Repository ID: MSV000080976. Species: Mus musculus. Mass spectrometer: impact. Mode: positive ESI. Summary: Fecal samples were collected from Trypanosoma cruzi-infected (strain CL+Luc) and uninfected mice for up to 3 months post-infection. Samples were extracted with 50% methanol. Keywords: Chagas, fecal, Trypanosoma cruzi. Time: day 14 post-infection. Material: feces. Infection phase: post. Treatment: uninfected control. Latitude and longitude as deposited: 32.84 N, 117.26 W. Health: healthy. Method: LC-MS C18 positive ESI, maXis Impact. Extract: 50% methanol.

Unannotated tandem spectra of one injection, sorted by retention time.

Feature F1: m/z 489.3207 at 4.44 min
mz	233.1685	120.0852	261.1631	86.1017	116.0751	234.1713	229.1579	262.1666	121.0886
rel. int.	1.000	0.575	0.430	0.318	0.271	0.180	0.175	0.085	0.052

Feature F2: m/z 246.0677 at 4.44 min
mz	228.0508	212.0721	204.0538	182.0647	184.0800	213.0814	145.0678	160.0816	229.0579	194.0629	176.0554	173.0867	199.0657	115.0583	129.0728	201.0417	156.0846	198.0594	131.0911	159.0324	172.0836	205.0530	166.0688	141.0728	167.0779	195.0710	159.0860	230.0477
rel. int.	1.000	0.259	0.160	0.141	0.125	0.123	0.093	0.078	0.077	0.073	0.072	0.071	0.069	0.064	0.059	0.058	0.053	0.048	0.047	0.047	0.045	0.045	0.043	0.041	0.041	0.041	0.041	0.039

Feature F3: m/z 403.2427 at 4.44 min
mz	331.2122	332.2144
rel. int.	1.000	0.168

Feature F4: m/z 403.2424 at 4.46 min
mz	331.2120	332.2151
rel. int.	1.000	0.154

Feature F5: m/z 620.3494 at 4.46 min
mz	206.1213	277.1944	454.2721	472.2826	466.2357	455.2679	467.2418	473.2865	591.3193	468.2503	278.1975	373.1771	540.0077	207.1248	250.1466	229.1580	464.2192	465.2271	442.2712	456.2674	307.2047	477.9911	558.0200	344.1755	343.1674	592.3245	425.2489	589.3053
rel. int.	1.000	0.856	0.812	0.742	0.496	0.299	0.287	0.216	0.188	0.186	0.163	0.156	0.152	0.133	0.087	0.080	0.080	0.079	0.077	0.069	0.068	0.065	0.056	0.051	0.050	0.048	0.047	0.042

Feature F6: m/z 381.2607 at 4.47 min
mz	131.0743	213.1328	231.1423	185.1365	103.0803	143.0896	107.0904	232.1424	121.1053	119.0909	159.0876	132.0787	203.1458	107.0527	147.0840	185.1034	145.1060	157.1065	163.1167	81.0753	135.1202	189.1336	117.0718	161.1360	133.1072	170.1165	149.1396	72.0875
rel. int.	1.000	0.243	0.232	0.146	0.146	0.080	0.075	0.072	0.068	0.062	0.055	0.053	0.053	0.052	0.050	0.049	0.046	0.045	0.043	0.043	0.043	0.041	0.040	0.040	0.039	0.038	0.037	0.036

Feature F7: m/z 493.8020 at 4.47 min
mz	263.1422	184.0770	370.2128	214.1581	197.1334	257.1264	86.1017	353.1866	130.0702	101.0758	240.1006	242.1559	264.1448	70.0709	225.1277	166.0891	352.2027	491.2512	129.0699	120.0861	180.1047	84.0490	146.0982	480.2594	481.2429	224.1437	126.0260	110.0748
rel. int.	1.000	0.838	0.437	0.404	0.395	0.362	0.350	0.339	0.304	0.296	0.271	0.266	0.252	0.206	0.179	0.177	0.175	0.172	0.168	0.154	0.153	0.152	0.147	0.138	0.136	0.130	0.129	0.120

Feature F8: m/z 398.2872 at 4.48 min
mz	131.0745	103.0798	331.2144	132.0787	364.2881	117.0955	381.3130	189.1161	121.1055	133.1050
rel. int.	1.000	0.229	0.171	0.076	0.055	0.055	0.044	0.041	0.034	0.030

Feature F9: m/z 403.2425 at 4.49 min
mz	331.2120	332.2156
rel. int.	1.000	0.159

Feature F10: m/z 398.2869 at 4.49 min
mz	131.0744	103.0806	331.2116	132.0785	117.0963	85.0698
rel. int.	1.000	0.249	0.197	0.061	0.038	0.034

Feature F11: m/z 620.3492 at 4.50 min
mz	373.1776	250.1113	466.2350	464.2214	465.2274	540.0064	589.3040	363.1939	467.2402	591.3218	391.1882	277.1938	206.1204	374.1816	477.9912	454.2737	472.2823	229.1584	251.1144	277.1220	299.1409	558.0180	499.2715	496.2446	475.9944	590.3071	263.1411	421.2394
rel. int.	1.000	0.872	0.809	0.467	0.429	0.416	0.369	0.339	0.230	0.226	0.217	0.216	0.210	0.201	0.166	0.154	0.149	0.149	0.144	0.142	0.132	0.122	0.116	0.109	0.091	0.089	0.085	0.084

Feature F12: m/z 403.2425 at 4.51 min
mz	331.2118	332.2152
rel. int.	1.000	0.168

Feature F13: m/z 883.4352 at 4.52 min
mz	617.2507	323.0942	439.1882	618.2535	589.2563	324.0977	422.1623	440.1922	315.1367	493.1978	619.2563	250.1469	590.2585	267.1735	137.0641
rel. int.	1.000	0.646	0.456	0.407	0.193	0.141	0.131	0.115	0.112	0.091	0.080	0.077	0.074	0.049	0.033

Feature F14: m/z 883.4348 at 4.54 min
mz	617.2510	323.0942	439.1886	618.2525	589.2559	324.0970	422.1610	440.1919	315.1372	493.1997	250.1472	619.2562	615.2344	590.2583	298.1115	437.1741	267.1741	137.0640	423.1646	291.0677	494.2018	201.0584	616.2382	316.1431
rel. int.	1.000	0.779	0.597	0.405	0.198	0.175	0.173	0.161	0.160	0.112	0.087	0.083	0.082	0.071	0.068	0.067	0.059	0.055	0.048	0.046	0.037	0.034	0.032	0.030

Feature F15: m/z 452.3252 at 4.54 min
mz	156.0811	110.0759	406.3071	137.0637	450.2984	133.0326	407.3081	253.1979	177.0591	228.0513	408.3211	325.1072	293.1532	175.0434	115.0922	395.2970	150.0703	147.1210	351.0907	159.1219	397.3076	134.0323	157.0836	415.3255	404.2921	111.0781	149.1350	227.1821
rel. int.	1.000	0.834	0.574	0.547	0.268	0.187	0.175	0.160	0.141	0.102	0.102	0.101	0.093	0.092	0.088	0.087	0.086	0.085	0.081	0.080	0.077	0.074	0.072	0.072	0.071	0.069	0.069	0.068

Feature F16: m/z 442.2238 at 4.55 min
mz	137.0644	323.0942	177.0591	250.1442	131.0755	267.1731	439.1915	256.0658	179.0740	145.0322	201.0565	251.1501	422.1606	138.0669	324.0941	72.0860	371.2609	157.1078	175.1513	84.0850	111.0611	147.1215	375.2405	95.0541	109.1067	125.1010	298.1155	206.1209
rel. int.	1.000	0.561	0.451	0.332	0.298	0.202	0.187	0.177	0.175	0.169	0.147	0.130	0.130	0.116	0.108	0.099	0.092	0.091	0.089	0.085	0.083	0.083	0.082	0.081	0.081	0.080	0.080	0.079

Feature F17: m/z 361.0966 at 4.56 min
mz	228.0517	231.1416	107.0896	121.1052	145.1037	229.0564	230.0512	133.1062	109.1044	86.0989	159.1216	93.0744	182.0639	161.1373	81.0767	256.0438	95.0905	119.0895	147.1211	105.0747	97.0718	133.0669	132.1065	185.1367	185.1040	207.1429	213.1283	91.0588
rel. int.	1.000	0.131	0.098	0.095	0.095	0.094	0.093	0.089	0.081	0.080	0.079	0.071	0.070	0.070	0.069	0.069	0.068	0.067	0.066	0.062	0.061	0.060	0.059	0.059	0.057	0.055	0.054	0.053

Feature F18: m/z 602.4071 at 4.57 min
mz	263.1422	227.1790	199.1842	264.1454	86.1018	376.2257	313.1784	70.0708	228.1818	211.1482
rel. int.	1.000	0.374	0.271	0.161	0.104	0.087	0.071	0.053	0.051	0.033

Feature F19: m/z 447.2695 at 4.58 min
mz	375.2378	376.2412	124.0794	140.1115	253.1961	159.1211	136.0660	377.2437
rel. int.	1.000	0.214	0.054	0.042	0.038	0.037	0.037	0.034

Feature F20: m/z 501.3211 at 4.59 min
mz	245.1681	273.1628	217.1732	98.1008	246.1716	116.0753	134.1006	132.0850	274.1647	86.1015	229.1570	218.1765	345.1460	99.1040
rel. int.	1.000	0.532	0.521	0.281	0.186	0.169	0.158	0.143	0.109	0.099	0.093	0.089	0.041	0.030

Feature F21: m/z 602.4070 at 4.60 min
mz	263.1424	313.1788	227.1787	199.1841	264.1461	341.1737	86.1012	200.0957	376.2253	227.1065	314.1823	116.0755	70.0713	295.1682	228.0904	200.1876	120.0843	228.1820	488.2395
rel. int.	1.000	0.427	0.306	0.241	0.137	0.119	0.094	0.090	0.080	0.078	0.074	0.053	0.050	0.042	0.042	0.034	0.033	0.033	0.032

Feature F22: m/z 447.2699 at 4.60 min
mz	375.2375	376.2410	231.0501	253.1977	124.0812	271.2099	137.0629	260.0408	133.1055	110.0758	159.1192	351.1854
rel. int.	1.000	0.214	0.070	0.049	0.048	0.046	0.041	0.039	0.036	0.036	0.035	0.030

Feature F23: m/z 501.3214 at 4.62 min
mz	245.1687	217.1735	273.1629	98.1013	246.1721	132.0847	116.0753	134.1009	218.1754	274.1662	229.1597	86.1015	498.3175	126.0246	133.1050	462.2680	120.0864	156.0801	145.1037	147.1210	121.1037	162.0613	110.0756	208.0679	95.0895	463.2695	171.1188	70.0712
rel. int.	1.000	0.656	0.512	0.440	0.251	0.206	0.203	0.198	0.140	0.123	0.099	0.088	0.074	0.058	0.055	0.049	0.049	0.049	0.048	0.047	0.044	0.042	0.042	0.041	0.038	0.038	0.038	0.037

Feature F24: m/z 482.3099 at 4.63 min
mz	156.0807	126.0265	464.2862	359.1623	110.0757	201.1674	339.2716	208.0685	358.1556	215.1818	480.3022	321.2593	149.1362	175.1521	161.1386	465.2899	177.1325	159.1203	340.2727	331.1693	145.1071	147.1201	360.1621	121.1064	133.1064	131.0746	189.1688	199.1505
rel. int.	1.000	0.923	0.889	0.789	0.626	0.512	0.421	0.417	0.321	0.301	0.228	0.221	0.215	0.203	0.200	0.197	0.188	0.186	0.176	0.173	0.170	0.169	0.167	0.163	0.155	0.149	0.141	0.127

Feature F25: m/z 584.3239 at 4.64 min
mz	438.2438	120.0858	259.1112	295.1690	204.1073	147.0479	452.2180	470.2319	292.2029	424.2288	439.1890	70.0707	439.2426	420.2286	323.1656	137.0629	581.3709	116.0748	182.0865	277.1599	279.1700	192.0705	582.3648	261.1238	425.2333	296.1736	199.1828	263.1419
rel. int.	1.000	0.777	0.547	0.494	0.431	0.407	0.374	0.323	0.302	0.294	0.264	0.255	0.253	0.212	0.204	0.189	0.168	0.159	0.148	0.140	0.136	0.129	0.125	0.110	0.108	0.107	0.106	0.102

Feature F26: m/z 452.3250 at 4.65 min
mz	110.0760	156.0810	406.3086	177.0588	397.3118	407.3128	408.3248	107.0908	415.3205	121.1054	95.0660	111.0802	147.1202	159.1214	145.1065	355.2243	337.2144	213.1694	157.1053	145.0316	211.1502	133.1054	283.2060	161.1363	135.1215	157.0829	253.1991	112.0901
rel. int.	1.000	0.862	0.630	0.192	0.175	0.167	0.146	0.125	0.117	0.109	0.106	0.103	0.102	0.097	0.095	0.085	0.084	0.083	0.080	0.078	0.076	0.074	0.074	0.072	0.071	0.070	0.067	0.066

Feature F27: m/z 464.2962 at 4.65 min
mz	461.2380	389.2181	126.0267	201.1672	215.1847	208.0661	159.1220	147.1215	161.1370	121.1063	145.1061	462.2700	149.1365	337.2560	185.1352	462.2404	339.2734	133.1040	331.2101	173.1377	149.0991	93.0744	135.1196	120.0856	177.1302	225.1674	320.0905	175.1515
rel. int.	1.000	0.949	0.810	0.345	0.324	0.309	0.281	0.264	0.236	0.234	0.230	0.220	0.200	0.198	0.193	0.188	0.183	0.182	0.179	0.165	0.162	0.161	0.160	0.153	0.153	0.146	0.146	0.145

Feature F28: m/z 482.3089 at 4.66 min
mz	359.1616	126.0266	464.2838	358.1552	156.0810	201.1679	331.1685	360.1633	208.0673	339.2690	110.0752	215.1827	465.2868	177.1325	462.2689	175.1525	337.2549	330.1592	109.1060	161.1360	299.1431	133.1055	135.1216	147.1196	131.0748	149.1356	107.0902	302.1469
rel. int.	1.000	0.527	0.440	0.412	0.340	0.283	0.274	0.254	0.227	0.216	0.207	0.201	0.193	0.148	0.148	0.129	0.125	0.115	0.112	0.112	0.110	0.109	0.107	0.102	0.102	0.099	0.098	0.097

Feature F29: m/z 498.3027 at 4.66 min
mz	126.0262	462.2702	337.2550	464.2845	208.0668	339.2720	319.2458	161.1355	201.1677	227.1472	199.1524	159.1214	156.0822	463.2729	147.1209	338.2591	213.1675	145.1049	110.0757	215.1814	245.1677	209.1362	149.1364	465.2903	175.1533	227.1842	229.1597	157.1057
rel. int.	1.000	0.960	0.874	0.822	0.565	0.443	0.390	0.358	0.324	0.322	0.287	0.279	0.271	0.271	0.236	0.231	0.227	0.220	0.209	0.199	0.199	0.193	0.188	0.164	0.163	0.161	0.159	0.157

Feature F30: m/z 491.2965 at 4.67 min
mz	419.2642	367.1321	368.1391	420.2666	204.0703	369.1453	149.0978	180.1059	287.1665	369.1947	258.1891	107.0911	245.1581	136.0799	155.1097	304.1937	133.1069	430.2925	321.1180	86.1016	191.1117	137.0638	185.0993	433.2825	133.0686	394.2721	109.1056	189.1298
rel. int.	1.000	0.414	0.299	0.257	0.141	0.135	0.094	0.092	0.075	0.068	0.056	0.051	0.044	0.043	0.043	0.043	0.041	0.040	0.038	0.037	0.035	0.035	0.034	0.033	0.032	0.032	0.032	0.032
